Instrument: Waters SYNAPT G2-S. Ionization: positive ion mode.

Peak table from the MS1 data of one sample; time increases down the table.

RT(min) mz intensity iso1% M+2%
0.85 147.113 2.8e3 - -
0.85 288.203 2.7e3 - -
0.85 156.077 2.6e3 - -
0.85 133.061 2.5e3 - -
0.85 356.192 2.5e3 - -
0.85 283.128 2.5e3 - -
0.85 289.140 2.3e3 - -
0.85 225.123 2.2e3 - -
0.85 262.140 2.2e3 - -
0.85 258.144 2.1e3 - -
0.85 271.139 1.9e3 - -
0.85 173.092 1.8e3 - -
0.85 231.098 1.8e3 - -
0.85 129.066 1.5e3 - -
0.91 233.150 9.8e3 - -
0.99 136.931 5.1e3 - -
0.99 193.930 3.8e3 - -
1.05 269.161 4.0e3 - -
1.11 190.933 2.2e3 - -
1.19 136.062 1.1e4 - -
1.19 219.134 8.6e3 - -
1.19 268.104 8.1e3 22 -
1.19 183.113 4.3e3 - -
1.38 261.145 4.3e3 - -
1.46 268.910 2.2e3 - -
1.58 195.912 3.7e3 10 -
1.58 137.988 3.2e3 - -
1.58 141.959 1.8e3 - -
1.58 140.068 1.7e3 - -
1.72 171.149 1.5e3 - -
1.80 120.081 1.8e5 8 -
1.80 166.086 1.6e4 - -
1.86 233.150 5.3e4 - -
1.86 132.102 3.2e4 - -
1.86 243.134 2.6e4 - -
1.86 215.139 2.5e4 - -
1.86 187.144 2.3e4 - -
1.86 197.129 2.0e4 - -
1.86 219.134 1.6e4 - -
1.86 173.129 1.5e4 - -
